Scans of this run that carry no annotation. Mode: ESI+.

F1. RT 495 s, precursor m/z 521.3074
|m/z (Th)|relative abundance|
|---|---|
|102.0682|13|
|158.9911|9|
|201.0177|9|
|204.8563|8|
|228.8745|10|
|239.1013|9|
|283.0285|8|
|295.1169|9|
|295.1511|8|
|306.6927|8|
|383.9763|9|
|388.8951|10|
|450.0692|12|
|470.8151|13|
|476.7168|11|
|502.1801|8|
|519.3000|10|
|521.3121|100|

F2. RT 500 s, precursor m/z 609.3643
|m/z (Th)|relative abundance|
|---|---|
|117.9906|7|
|123.0801|7|
|127.1503|10|
|183.1797|7|
|198.0864|8|
|210.9884|8|
|266.2614|8|
|289.9629|8|
|293.1051|9|
|317.1105|8|
|355.0830|8|
|356.7303|10|
|387.7356|8|
|474.3159|8|
|551.6877|8|
|563.3408|11|
|605.7906|7|
|609.3660|100|

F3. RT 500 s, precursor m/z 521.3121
|m/z (Th)|relative abundance|
|---|---|
|82.9492|19|
|117.9629|21|
|125.0199|16|
|132.9863|15|
|149.0617|12|
|149.8951|17|
|167.0537|17|
|181.0867|12|
|185.8905|16|
|200.8871|15|
|238.8774|20|
|263.2315|15|
|271.1637|16|
|290.8300|15|
|294.9474|19|
|472.7722|17|
|519.4169|13|
|521.3088|100|

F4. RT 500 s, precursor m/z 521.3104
|m/z (Th)|relative abundance|
|---|---|
|150.0677|9|
|207.1396|14|
|211.0232|12|
|223.0667|11|
|228.0480|12|
|235.2688|9|
|260.0788|14|
|264.2660|8|
|299.0677|14|
|329.1188|11|
|347.1993|10|
|353.1571|9|
|384.2801|9|
|387.8120|9|
|394.7238|9|
|455.7299|10|
|464.2642|9|
|521.3094|100|

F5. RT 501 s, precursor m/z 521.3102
|m/z (Th)|relative abundance|
|---|---|
|107.0836|9|
|153.0547|12|
|182.9931|7|
|199.0925|7|
|200.8575|9|
|210.1912|8|
|223.0628|9|
|268.2665|8|
|269.9948|7|
|271.1065|9|
|330.8308|11|
|378.6681|7|
|443.2219|11|
|447.2494|7|
|459.7267|7|
|467.8377|7|
|519.1514|7|
|521.3070|100|

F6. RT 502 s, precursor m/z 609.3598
|m/z (Th)|relative abundance|
|---|---|
|95.0879|7|
|109.1026|6|
|167.0508|6|
|227.1096|6|
|239.0954|10|
|251.0125|7|
|268.9756|12|
|270.9831|9|
|295.0717|8|
|356.0086|6|
|359.0161|7|
|359.1751|6|
|388.7568|8|
|415.0620|7|
|429.3422|6|
|489.0685|8|
|606.6264|7|
|609.3640|100|

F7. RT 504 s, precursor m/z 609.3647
|m/z (Th)|relative abundance|
|---|---|
|82.0089|11|
|192.9686|6|
|195.1061|7|
|197.0877|8|
|223.0680|11|
|225.0394|9|
|230.8144|6|
|271.1535|7|
|299.0580|8|
|303.0359|10|
|316.1288|6|
|322.9607|7|
|355.0698|20|
|357.0689|10|
|425.1373|6|
|560.1115|6|
|564.5233|8|
|609.3612|100|

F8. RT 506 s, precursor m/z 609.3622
|m/z (Th)|relative abundance|
|---|---|
|139.0123|8|
|198.1552|9|
|223.0665|18|
|241.0889|11|
|248.9911|18|
|281.0497|14|
|285.0137|15|
|286.0068|9|
|299.0656|17|
|310.3253|11|
|326.9720|9|
|351.2261|18|
|355.0705|49|
|356.0725|17|
|357.0633|14|
|385.7346|9|
|526.0360|11|
|609.3572|100|

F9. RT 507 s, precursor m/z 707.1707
|m/z (Th)|relative abundance|
|---|---|
|207.0326|7|
|210.8769|7|
|223.0707|9|
|233.9720|8|
|281.0519|10|
|283.0339|7|
|285.0151|7|
|286.0087|8|
|299.0845|6|
|356.0844|8|
|357.0812|6|
|365.1301|8|
|371.1111|6|
|373.0985|14|
|430.0995|7|
|579.9796|9|
|622.0261|10|
|707.1760|100|

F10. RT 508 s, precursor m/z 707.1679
|m/z (Th)|relative abundance|
|---|---|
|123.0386|5|
|149.0441|9|
|154.9400|5|
|207.0343|8|
|223.9313|6|
|225.0437|5|
|226.0455|5|
|227.0340|7|
|283.0337|5|
|297.0806|5|
|299.0623|13|
|371.0983|8|
|373.1026|10|
|447.1246|8|
|451.3071|5|
|579.9786|6|
|622.0226|5|
|707.1703|100|

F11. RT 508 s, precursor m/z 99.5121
|m/z (Th)|relative abundance|
|---|---|
|78.9983|24|
|81.9371|4|
|83.0733|5|
|83.9973|5|
|84.9952|6|
|87.0041|5|
|88.0038|71|
|92.9461|5|
|97.0089|100|
|98.0081|28|

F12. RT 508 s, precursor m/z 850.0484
|m/z (Th)|relative abundance|
|---|---|
|97.0998|4|
|155.9809|4|
|185.9487|7|
|212.9116|6|
|227.9224|7|
|228.9094|11|
|232.9231|5|
|246.9204|9|
|284.2758|5|
|340.9385|5|
|359.9530|7|
|431.9527|15|
|543.9666|5|
|675.9736|11|
|676.9882|5|
|807.9995|100|
|808.2617|5|
|809.0007|25|

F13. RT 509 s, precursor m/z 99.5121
|m/z (Th)|relative abundance|
|---|---|
|78.9973|16|
|85.0433|5|
|87.0045|3|
|88.0043|50|
|89.0012|7|
|97.0087|100|
|98.0070|23|

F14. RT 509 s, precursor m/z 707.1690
|m/z (Th)|relative abundance|
|---|---|
|76.0446|12|
|125.0589|14|
|192.0015|16|
|205.1220|12|
|209.0229|12|
|226.7863|14|
|227.0349|13|
|237.1137|16|
|282.0580|18|
|337.0945|19|
|355.9808|13|
|356.0677|18|
|365.1285|19|
|430.9468|13|
|499.7935|16|
|579.9827|20|
|622.0312|14|
|707.1697|100|

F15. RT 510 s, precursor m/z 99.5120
|m/z (Th)|relative abundance|
|---|---|
|86.0190|5|
|87.0037|7|
|88.0038|40|
|89.0026|12|
|97.0096|100|
|98.0065|21|

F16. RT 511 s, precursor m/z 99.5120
|m/z (Th)|relative abundance|
|---|---|
|78.9983|8|
|79.9979|8|
|83.9957|16|
|84.9456|5|
|88.0037|90|
|88.8845|2|
|89.0017|19|
|92.9469|5|
|93.0045|6|
|97.0091|100|
|98.0046|16|

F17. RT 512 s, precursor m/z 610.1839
|m/z (Th)|relative abundance|
|---|---|
|80.9464|21|
|167.0560|22|
|199.0493|18|
|221.0758|19|
|223.0711|21|
|239.0990|44|
|250.9633|17|
|285.0138|46|
|287.0042|17|
|299.0631|21|
|355.0808|100|
|356.0731|56|
|357.0822|22|
|384.9520|34|
|415.0374|21|
|427.1479|17|
|472.9746|19|
|577.1255|18|

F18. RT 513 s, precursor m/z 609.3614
|m/z (Th)|relative abundance|
|---|---|
|147.0678|6|
|149.0480|14|
|207.0296|10|
|221.0864|17|
|225.0445|8|
|239.0941|20|
|241.0943|10|
|265.0116|6|
|268.0032|8|
|268.9764|10|
|299.0583|8|
|326.9670|10|
|344.9724|12|
|345.9849|6|
|355.0712|75|
|356.0666|12|
|357.0671|6|
|609.3576|100|

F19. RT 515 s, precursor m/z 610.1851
|m/z (Th)|relative abundance|
|---|---|
|167.0551|23|
|169.8279|19|
|191.9017|23|
|192.9878|16|
|221.0838|23|
|239.0956|34|
|266.9973|16|
|281.0537|16|
|283.0413|16|
|285.0129|16|
|286.0155|31|
|299.0614|76|
|355.0720|100|
|356.0744|25|
|365.1367|16|
|375.1797|16|
|485.9280|16|
|577.1287|22|

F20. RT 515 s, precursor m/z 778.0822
|m/z (Th)|relative abundance|
|---|---|
|115.0733|6|
|133.9969|6|
|190.9020|5|
|225.9315|7|
|243.9417|8|
|292.1560|6|
|315.9404|6|
|355.2123|6|
|409.9419|8|
|429.9553|9|
|561.9879|11|
|562.9837|6|
|563.3775|6|
|614.9241|5|
|693.9909|100|
|695.0016|13|
|736.0444|21|
|778.0803|6|

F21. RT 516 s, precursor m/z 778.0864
|m/z (Th)|relative abundance|
|---|---|
|137.0562|6|
|191.8967|6|
|225.9323|8|
|233.9792|8|
|234.9744|6|
|248.9124|7|
|409.9432|5|
|429.1165|7|
|429.9524|10|
|460.0046|5|
|541.9680|11|
|561.9686|12|
|579.9842|8|
|581.9800|5|
|693.9891|100|
|694.9869|19|
|736.0323|22|
|737.0250|8|

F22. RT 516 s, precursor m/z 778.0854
|m/z (Th)|relative abundance|
|---|---|
|147.0597|5|
|164.9612|8|
|190.9011|9|
|223.0694|7|
|233.9803|6|
|234.9691|8|
|243.9446|6|
|295.9290|6|
|317.9353|12|
|318.9204|6|
|320.9167|7|
|429.9655|11|
|449.0637|6|
|541.9641|11|
|693.9892|100|
|695.0046|11|
|736.0374|32|
|737.0505|8|

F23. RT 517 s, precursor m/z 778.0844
|m/z (Th)|relative abundance|
|---|---|
|80.9462|5|
|123.0433|6|
|182.9711|8|
|223.9334|6|
|239.0886|7|
|241.9451|8|
|243.9367|8|
|245.9374|13|
|277.9253|7|
|285.0245|5|
|337.9491|10|
|380.9476|6|
|449.9660|8|
|693.9954|100|
|694.9933|11|
|736.0344|30|
|774.5654|6|
|778.0786|6|

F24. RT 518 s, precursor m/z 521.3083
|m/z (Th)|relative abundance|
|---|---|
|89.0598|15|
|123.0383|7|
|139.1077|7|
|171.1299|9|
|190.9909|6|
|199.0573|8|
|208.9164|8|
|225.0471|14|
|265.0079|6|
|270.2797|7|
|281.0441|7|
|283.0328|8|
|299.0623|14|
|301.0544|8|
|321.7812|8|
|414.1795|6|
|498.0229|7|
|521.3115|100|

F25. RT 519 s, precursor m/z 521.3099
|m/z (Th)|relative abundance|
|---|---|
|118.9671|9|
|125.0538|7|
|135.0944|7|
|136.9563|10|
|141.0545|9|
|148.9623|6|
|167.0525|7|
|177.9788|7|
|186.9682|7|
|223.0631|12|
|248.9823|11|
|296.9187|7|
|299.0707|15|
|301.0524|6|
|347.1339|6|
|409.2053|7|
|519.2980|8|
|521.3082|100|

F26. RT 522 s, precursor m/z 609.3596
|m/z (Th)|relative abundance|
|---|---|
|125.0263|5|
|131.0325|4|
|155.0697|4|
|167.0581|5|
|178.9662|5|
|193.9747|5|
|225.0478|4|
|239.0943|18|
|270.9730|6|
|281.0491|5|
|285.0144|20|
|299.0635|19|
|304.8722|5|
|355.0713|32|
|356.0663|7|
|358.0659|10|
|437.1852|5|
|609.3660|100|

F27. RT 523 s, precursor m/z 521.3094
|m/z (Th)|relative abundance|
|---|---|
|82.9448|8|
|91.0543|5|
|151.0741|5|
|187.0064|6|
|211.0916|6|
|225.0464|11|
|239.0926|6|
|294.8659|5|
|296.9255|7|
|298.3587|8|
|299.0599|12|
|337.0941|6|
|410.1795|5|
|417.8857|7|
|453.8268|5|
|458.3978|5|
|476.4175|8|
|521.3099|100|

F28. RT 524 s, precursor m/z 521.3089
|m/z (Th)|relative abundance|
|---|---|
|101.0688|7|
|107.0836|12|
|141.0525|10|
|145.8861|6|
|151.1245|9|
|167.0572|8|
|170.0561|6|
|190.9822|8|
|193.1280|6|
|211.0240|7|
|226.0485|6|
|255.1087|7|
|281.0472|11|
|299.0624|14|
|309.1086|7|
|477.4109|9|
|487.4516|6|
|521.3058|100|

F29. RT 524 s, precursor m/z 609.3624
|m/z (Th)|relative abundance|
|---|---|
|90.0618|9|
|141.0887|8|
|148.1225|8|
|151.0724|10|
|185.1331|9|
|197.0748|8|
|227.8360|8|
|235.0050|7|
|239.1003|18|
|243.1260|9|
|250.9842|7|
|268.9835|8|
|299.0572|18|
|355.0719|40|
|356.0707|19|
|373.0855|8|
|380.1013|10|
|609.3592|100|

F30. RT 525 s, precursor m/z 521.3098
|m/z (Th)|relative abundance|
|---|---|
|91.0524|7|
|109.1038|7|
|139.0731|6|
|161.9819|5|
|164.0498|5|
|190.9040|6|
|207.0359|14|
|216.0349|7|
|253.0410|6|
|277.1449|6|
|284.9998|8|
|287.2697|6|
|292.0338|6|
|299.0648|8|
|300.0577|8|
|310.9475|6|
|351.2489|6|
|521.3098|100|

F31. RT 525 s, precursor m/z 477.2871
|m/z (Th)|relative abundance|
|---|---|
|97.0632|9|
|121.0160|9|
|177.0084|7|
|224.1228|8|
|253.0403|14|
|257.8934|10|
|309.1046|32|
|309.1459|7|
|337.1248|7|
|363.1723|10|
|365.1713|58|
|369.0908|10|
|383.1861|7|
|394.8276|8|
|401.1797|8|
|433.1730|8|
|475.2614|7|
|477.2863|100|

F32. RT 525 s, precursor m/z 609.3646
|m/z (Th)|relative abundance|
|---|---|
|98.9855|6|
|126.0311|5|
|140.0480|5|
|149.0459|5|
|167.0552|5|
|184.0715|8|
|223.0305|6|
|279.9697|6|
|310.3102|8|
|311.2982|7|
|314.1492|6|
|355.0617|16|
|356.0779|9|
|415.0323|6|
|420.0004|5|
|537.6800|6|
|563.3539|7|
|609.3636|100|

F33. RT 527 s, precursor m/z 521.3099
|m/z (Th)|relative abundance|
|---|---|
|97.0652|5|
|115.0791|5|
|173.1365|6|
|192.9100|5|
|194.9983|4|
|202.9786|7|
|214.8964|7|
|218.2620|4|
|223.9949|9|
|225.0446|13|
|258.8362|4|
|280.1651|5|
|287.1173|6|
|344.9941|6|
|437.0087|5|
|519.2183|5|
|519.3493|6|
|521.3079|100|

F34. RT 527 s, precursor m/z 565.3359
|m/z (Th)|relative abundance|
|---|---|
|80.9490|6|
|89.0607|5|
|149.1353|7|
|155.1490|6|
|203.1756|7|
|227.0908|7|
|252.1335|6|
|266.2662|7|
|282.2763|21|
|297.2916|6|
|299.1224|6|
|299.3113|7|
|309.3257|7|
|310.3119|25|
|311.3094|9|
|541.0541|6|
|545.5018|6|
|565.3387|100|

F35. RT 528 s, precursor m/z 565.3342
|m/z (Th)|relative abundance|
|---|---|
|155.0697|4|
|247.2482|7|
|265.2659|4|
|281.2915|13|
|282.2828|14|
|296.8023|4|
|299.3087|5|
|302.8313|4|
|309.3287|7|
|310.3094|19|
|311.3146|16|
|327.3045|4|
|327.3355|9|
|338.1252|4|
|365.1366|4|
|453.2045|4|
|563.2689|4|
|565.3356|100|

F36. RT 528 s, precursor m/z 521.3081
|m/z (Th)|relative abundance|
|---|---|
|130.9986|8|
|132.1019|7|
|157.0845|11|
|164.9956|10|
|168.9981|8|
|169.0366|7|
|181.0812|8|
|188.8871|11|
|191.9033|8|
|224.0688|7|
|225.0424|7|
|272.8926|7|
|300.0672|13|
|327.9734|7|
|352.9797|7|
|415.8221|9|
|444.1944|8|
|521.3112|100|

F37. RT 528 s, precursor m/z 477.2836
|m/z (Th)|relative abundance|
|---|---|
|131.0000|7|
|133.0977|7|
|140.0657|12|
|164.9255|6|
|189.9971|7|
|193.1187|7|
|195.1016|8|
|211.0854|7|
|213.0582|6|
|220.9901|6|
|253.0403|8|
|277.1854|6|
|288.8531|6|
|291.1582|6|
|370.8169|6|
|392.7765|8|
|399.2971|8|
|477.2828|100|

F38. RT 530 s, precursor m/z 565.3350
|m/z (Th)|relative abundance|
|---|---|
|124.0818|8|
|125.0980|6|
|148.0639|6|
|209.0010|6|
|255.1291|6|
|281.2980|8|
|282.2831|12|
|283.2833|9|
|299.2961|15|
|299.3212|13|
|310.3112|33|
|328.3390|12|
|355.1154|6|
|389.7341|7|
|484.3073|6|
|519.3426|9|
|563.3643|7|
|565.3347|100|

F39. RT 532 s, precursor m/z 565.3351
|m/z (Th)|relative abundance|
|---|---|
|111.0436|7|
|155.0339|11|
|216.0898|6|
|223.0676|6|
|264.0704|7|
|281.2923|13|
|282.2386|6|
|282.2816|20|
|283.2595|6|
|283.2857|8|
|295.1258|6|
|299.3036|9|
|309.3386|8|
|310.3148|15|
|327.3441|6|
|337.1079|8|
|527.2073|6|
|565.3363|100|

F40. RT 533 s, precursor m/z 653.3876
|m/z (Th)|relative abundance|
|---|---|
|83.0849|6|
|111.0060|8|
|125.1337|9|
|137.0518|6|
|163.1503|7|
|170.0893|7|
|190.9069|6|
|207.1824|6|
|235.1338|6|
|264.2680|10|
|313.9240|6|
|327.9739|6|
|337.1062|31|
|338.0985|9|
|400.2936|6|
|437.0036|6|
|600.4969|6|
|653.3898|100|

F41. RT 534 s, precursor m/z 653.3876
|m/z (Th)|relative abundance|
|---|---|
|76.0247|6|
|123.0415|6|
|125.1319|6|
|149.0429|6|
|186.1214|6|
|195.0934|8|
|217.1073|6|
|221.1186|12|
|284.7857|6|
|337.0769|9|
|337.1040|19|
|337.8737|6|
|338.1098|7|
|396.7675|7|
|419.7050|6|
|496.8318|6|
|650.6559|6|
|653.3853|100|

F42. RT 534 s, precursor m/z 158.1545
|m/z (Th)|relative abundance|
|---|---|
|85.0272|5|
|102.0908|12|
|115.9630|27|
|117.9656|11|
|125.9877|8|
|129.9941|10|
|133.9413|7|
|133.9750|11|
|141.0143|10|
|158.1541|100|

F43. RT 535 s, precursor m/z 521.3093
|m/z (Th)|relative abundance|
|---|---|
|88.0731|5|
|98.9736|7|
|118.9487|5|
|123.1144|5|
|171.0116|5|
|207.0311|6|
|209.0938|5|
|220.8935|6|
|223.0652|7|
|225.0434|12|
|227.0205|5|
|274.1592|6|
|299.0624|15|
|356.6717|6|
|373.8126|5|
|430.7346|6|
|432.1689|6|
|521.3095|100|

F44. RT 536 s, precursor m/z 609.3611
|m/z (Th)|relative abundance|
|---|---|
|80.9497|4|
|88.9709|5|
|123.0778|5|
|139.0732|6|
|141.0524|5|
|165.0877|4|
|183.1013|6|
|190.9041|7|
|227.1291|8|
|255.1332|4|
|288.0081|4|
|310.3069|6|
|410.0037|4|
|507.1720|4|
|523.4327|4|
|606.4423|5|
|607.3343|4|
|609.3608|100|

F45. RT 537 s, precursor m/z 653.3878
|m/z (Th)|relative abundance|
|---|---|
|119.9535|6|
|143.1095|7|
|252.1261|8|
|257.1346|5|
|278.1900|5|
|311.2910|25|
|334.1780|6|
|337.1073|41|
|338.1052|11|
|339.1112|6|
|364.7099|5|
|366.3797|5|
|381.0077|5|
|391.7680|5|
|611.1473|6|
|627.4176|7|
|650.4393|13|
|653.3865|100|

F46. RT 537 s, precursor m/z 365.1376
|m/z (Th)|relative abundance|
|---|---|
|80.9482|3|
|83.0856|4|
|86.1043|4|
|115.9631|3|
|134.0724|3|
|149.1012|3|
|159.0967|3|
|177.1250|3|
|185.9946|4|
|205.0928|4|
|235.0996|4|
|243.0986|11|
|268.1037|4|
|268.2651|5|
|334.1830|4|
|363.1536|5|
|363.2155|5|
|365.1369|100|

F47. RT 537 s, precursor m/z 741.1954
|m/z (Th)|relative abundance|
|---|---|
|147.0679|15|
|149.0451|31|
|167.0577|33|
|221.0837|21|
|225.0420|31|
|239.0951|33|
|281.0519|33|
|283.0298|15|
|285.0158|13|
|299.0632|100|
|300.0623|40|
|301.0607|19|
|326.9612|13|
|355.0726|32|
|359.0296|37|
|415.0417|26|
|503.1124|17|
|504.1144|13|

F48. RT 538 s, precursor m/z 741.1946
|m/z (Th)|relative abundance|
|---|---|
|147.0663|18|
|149.0445|34|
|167.0548|32|
|207.0323|12|
|221.0872|12|
|225.0436|21|
|239.0946|32|
|281.0532|17|
|283.0343|10|
|299.0638|100|
|300.0643|34|
|301.0622|17|
|344.9773|13|
|355.0721|24|
|359.0267|24|
|415.0374|27|
|429.0877|29|
|503.1078|19|

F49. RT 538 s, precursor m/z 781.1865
|m/z (Th)|relative abundance|
|---|---|
|97.0642|10|
|225.0429|10|
|225.9337|12|
|268.0032|11|
|283.0331|11|
|285.0047|11|
|297.9326|9|
|299.0619|10|
|371.1109|14|
|372.1133|11|
|429.9515|14|
|446.1057|10|
|561.9655|12|
|693.9935|100|
|695.0094|15|
|736.0485|16|
|737.0537|9|
|781.1899|45|

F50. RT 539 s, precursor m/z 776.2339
|m/z (Th)|relative abundance|
|---|---|
|175.9906|7|
|207.0340|14|
|223.0632|11|
|225.0396|14|
|246.9239|10|
|267.0016|8|
|281.0503|15|
|285.0064|17|
|299.0592|14|
|341.0105|11|
|355.0675|18|
|371.1019|17|
|372.1051|14|
|429.0968|10|
|561.9724|7|
|693.9936|100|
|694.9866|9|
|736.0327|14|

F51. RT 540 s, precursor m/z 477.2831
|m/z (Th)|relative abundance|
|---|---|
|99.0443|5|
|115.9658|5|
|129.0673|5|
|140.0858|4|
|156.9088|5|
|166.0597|5|
|171.0120|5|
|185.1151|5|
|188.9141|8|
|195.0720|6|
|223.0896|5|
|237.1110|6|
|251.0396|10|
|258.0629|5|
|318.2205|5|
|381.9340|4|
|475.2878|5|
|477.2849|100|

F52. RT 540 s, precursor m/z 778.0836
|m/z (Th)|relative abundance|
|---|---|
|147.0686|9|
|207.0363|11|
|223.0628|13|
|225.0418|10|
|243.9372|9|
|246.9195|8|
|267.0007|12|
|281.0543|14|
|299.0611|16|
|355.0704|14|
|356.0748|10|
|371.1015|23|
|372.1079|13|
|445.1330|10|
|693.9891|100|
|694.9870|20|
|736.0366|28|
|737.0423|8|

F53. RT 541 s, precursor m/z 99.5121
|m/z (Th)|relative abundance|
|---|---|
|79.0003|12|
|83.9961|8|
|84.9946|10|
|88.0036|83|
|89.0037|34|
|93.9121|17|
|97.0100|100|
|97.0389|30|
|98.0058|24|

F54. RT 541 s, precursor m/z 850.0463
|m/z (Th)|relative abundance|
|---|---|
|212.9163|6|
|225.9338|4|
|227.9270|15|
|228.9103|4|
|245.9363|12|
|247.9325|5|
|248.9151|7|
|299.9242|4|
|317.9338|4|
|431.9560|6|
|543.9557|6|
|563.9680|7|
|655.9791|5|
|675.9757|11|
|808.0012|100|
|809.0087|13|
|809.9979|3|
|850.0461|11|

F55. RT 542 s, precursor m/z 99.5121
|m/z (Th)|relative abundance|
|---|---|
|78.9989|18|
|81.0671|4|
|82.0623|4|
|82.9376|5|
|88.0042|100|
|88.8704|4|
|89.0015|8|
|93.9987|7|
|97.0099|80|
|97.0739|6|
|97.1024|2|
|98.0043|22|

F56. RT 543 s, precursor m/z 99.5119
|m/z (Th)|relative abundance|
|---|---|
|78.9993|17|
|79.9973|7|
|84.9456|7|
|85.0235|11|
|87.9816|3|
|88.0039|37|
|88.9993|9|
|97.0102|100|
|98.0082|30|

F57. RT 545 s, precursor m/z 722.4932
|m/z (Th)|relative abundance|
|---|---|
|207.1056|14|
|216.9153|12|
|251.0472|31|
|327.0755|42|
|355.8921|11|
|383.1401|46|
|384.1443|11|
|439.2030|73|
|440.2068|37|
|495.2651|100|
|496.2672|26|
|497.2628|10|
|551.3340|10|
|607.3879|32|
|608.4214|16|
|663.4503|97|
|664.4555|31|
|685.4470|27|

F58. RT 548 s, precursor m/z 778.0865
|m/z (Th)|relative abundance|
|---|---|
|164.9590|4|
|210.9202|5|
|225.9298|6|
|230.9273|4|
|233.9855|5|
|243.9391|6|
|245.9363|4|
|297.9416|4|
|317.9405|7|
|337.9509|4|
|429.9513|4|
|449.9502|4|
|541.9656|7|
|561.9749|17|
|579.9907|4|
|693.9936|100|
|695.0050|11|
|736.0458|11|

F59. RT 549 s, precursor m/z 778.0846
|m/z (Th)|relative abundance|
|---|---|
|149.0826|5|
|225.9272|10|
|226.9189|8|
|233.9894|5|
|235.9720|5|
|243.9431|5|
|245.9336|7|
|246.9218|6|
|269.9394|5|
|337.9476|5|
|375.0189|5|
|429.9487|6|
|541.9717|7|
|693.9937|100|
|694.9944|11|
|695.9546|6|
|736.0370|23|
|775.7686|5|

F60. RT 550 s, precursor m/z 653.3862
|m/z (Th)|relative abundance|
|---|---|
|147.0644|5|
|149.0400|5|
|156.0360|5|
|186.1151|5|
|190.9056|8|
|208.9093|4|
|223.0626|4|
|228.0906|7|
|243.0535|4|
|262.2552|4|
|271.1469|4|
|285.0644|4|
|302.2858|5|
|337.1028|31|
|338.0983|4|
|604.0263|4|
|651.2631|5|
|653.3897|100|

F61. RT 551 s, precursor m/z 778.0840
|m/z (Th)|relative abundance|
|---|---|
|137.0550|7|
|151.0082|7|
|225.9300|24|
|227.1013|7|
|228.9169|7|
|243.9489|8|
|245.9455|10|
|253.9883|8|
|317.9368|8|
|327.1410|9|
|355.0648|8|
|549.3685|7|
|561.9348|8|
|561.9706|14|
|693.9912|100|
|694.9791|13|
|735.9310|7|
|736.0358|26|

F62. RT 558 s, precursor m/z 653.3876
|m/z (Th)|relative abundance|
|---|---|
|101.0575|3|
|153.1292|3|
|154.9889|3|
|200.1123|4|
|200.9818|3|
|214.1157|3|
|218.2193|3|
|222.8805|3|
|240.0376|3|
|270.7916|3|
|283.2816|3|
|337.1070|17|
|485.1669|3|
|561.3698|3|
|581.2967|5|
|635.6602|3|
|650.4276|8|
|653.3890|100|

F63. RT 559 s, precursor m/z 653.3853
|m/z (Th)|relative abundance|
|---|---|
|97.1076|3|
|137.0631|3|
|139.0010|4|
|139.0706|4|
|168.0759|3|
|184.0712|4|
|211.0118|3|
|263.2513|3|
|279.9001|3|
|287.1444|3|
|315.1514|3|
|337.1037|13|
|338.1067|5|
|339.1166|5|
|399.2417|4|
|636.6806|3|
|650.4269|4|
|653.3871|100|

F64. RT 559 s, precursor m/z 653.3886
|m/z (Th)|relative abundance|
|---|---|
|102.0518|3|
|108.0848|4|
|115.0775|4|
|153.0846|3|
|175.0164|4|
|178.0890|4|
|223.0654|5|
|283.1213|4|
|297.1743|4|
|311.2925|3|
|337.0528|4|
|337.1040|28|
|337.2421|4|
|338.1126|7|
|450.9004|4|
|634.6449|6|
|650.4210|3|
|653.3889|100|

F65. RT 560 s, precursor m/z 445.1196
|m/z (Th)|relative abundance|
|---|---|
|75.0439|31|
|91.0470|26|
|162.9686|20|
|167.0581|29|
|191.0104|18|
|207.0331|43|
|209.0144|29|
|223.0650|58|
|225.0432|100|
|227.0365|28|
|284.1756|17|
|311.8163|17|
|324.9933|16|
|359.0282|98|
|360.0303|17|
|361.0248|31|
|429.0860|25|
|443.3010|47|

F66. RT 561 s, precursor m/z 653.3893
|m/z (Th)|relative abundance|
|---|---|
|95.0866|4|
|128.9818|4|
|147.0865|3|
|153.9924|4|
|179.1622|4|
|181.1006|4|
|199.0608|4|
|217.0294|3|
|227.1243|3|
|264.2704|4|
|269.1608|4|
|271.1511|5|
|273.2154|4|
|291.2214|4|
|325.1168|3|
|337.1078|29|
|338.1087|4|
|653.3917|100|

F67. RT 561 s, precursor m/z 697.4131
|m/z (Th)|relative abundance|
|---|---|
|145.0324|6|
|149.1351|6|
|155.0828|5|
|190.8990|14|
|199.0587|5|
|200.1517|5|
|227.0220|5|
|281.2426|5|
|296.7940|5|
|301.1676|6|
|333.2123|6|
|376.0227|5|
|381.1948|7|
|395.2034|6|
|461.3370|5|
|530.2523|7|
|676.6981|6|
|697.4128|100|

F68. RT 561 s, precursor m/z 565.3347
|m/z (Th)|relative abundance|
|---|---|
|83.0863|6|
|149.1315|3|
|193.1224|3|
|223.0961|3|
|231.8792|3|
|275.1774|3|
|281.2964|7|
|282.0595|3|
|282.2787|14|
|299.3110|5|
|309.3238|5|
|310.2833|5|
|310.3099|7|
|311.3226|7|
|327.3339|8|
|409.9370|3|
|493.2572|3|
|565.3360|100|

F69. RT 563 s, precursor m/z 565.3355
|m/z (Th)|relative abundance|
|---|---|
|83.0870|4|
|157.1026|4|
|196.9897|4|
|215.8900|4|
|250.0969|4|
|250.9109|4|
|281.2953|9|
|282.2793|18|
|287.1085|4|
|299.3036|16|
|307.1328|4|
|310.3167|21|
|311.3177|5|
|346.2300|4|
|392.2124|5|
|506.0433|4|
|533.1015|4|
|565.3365|100|

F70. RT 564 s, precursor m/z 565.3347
|m/z (Th)|relative abundance|
|---|---|
|77.0359|7|
|95.0857|6|
|99.0495|6|
|123.0442|6|
|139.0330|5|
|155.0387|5|
|165.1654|5|
|173.0975|5|
|201.1029|5|
|203.0063|5|
|282.2788|36|
|283.2841|12|
|310.3119|23|
|315.1474|7|
|327.3373|17|
|359.0032|7|
|476.2379|6|
|565.3356|100|

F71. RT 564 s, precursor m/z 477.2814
|m/z (Th)|relative abundance|
|---|---|
|99.0453|12|
|105.0692|10|
|133.9722|16|
|141.0201|14|
|157.1213|17|
|165.1253|11|
|171.1019|13|
|192.0679|12|
|197.0781|20|
|228.9514|15|
|244.0977|14|
|251.1125|14|
|268.1461|15|
|320.0029|15|
|363.1760|20|
|466.8563|11|
|475.4102|21|
|477.2797|100|

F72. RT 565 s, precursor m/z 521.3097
|m/z (Th)|relative abundance|
|---|---|
|157.0847|4|
|167.0524|6|
|183.0658|7|
|207.0322|8|
|209.0190|4|
|223.0635|29|
|225.0430|16|
|248.9966|4|
|266.0265|4|
|281.0563|6|
|285.0128|4|
|299.0623|25|
|300.0634|4|
|344.9727|6|
|359.0276|5|
|361.0307|4|
|518.3668|6|
|521.3079|100|

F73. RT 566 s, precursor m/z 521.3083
|m/z (Th)|relative abundance|
|---|---|
|139.0360|8|
|147.0692|9|
|150.0436|11|
|167.0573|10|
|191.0023|28|
|207.0356|16|
|208.0379|12|
|209.0137|12|
|223.0641|30|
|224.0649|10|
|225.0407|22|
|233.2236|8|
|265.0204|13|
|281.0501|33|
|299.0623|33|
|301.0597|21|
|415.0389|13|
|521.3121|100|

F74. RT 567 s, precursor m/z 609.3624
|m/z (Th)|relative abundance|
|---|---|
|91.0598|5|
|95.0861|8|
|109.0465|5|
|109.1030|5|
|147.0449|6|
|181.0875|6|
|195.0982|5|
|313.2473|5|
|315.1813|6|
|331.1341|5|
|336.1387|5|
|375.1621|9|
|375.1858|6|
|458.9849|5|
|483.9422|8|
|498.2377|5|
|594.3619|6|
|609.3585|100|

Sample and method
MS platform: maXis
Study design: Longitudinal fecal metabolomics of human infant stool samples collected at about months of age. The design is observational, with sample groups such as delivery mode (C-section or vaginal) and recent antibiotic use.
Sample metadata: run type: pooled QC
Data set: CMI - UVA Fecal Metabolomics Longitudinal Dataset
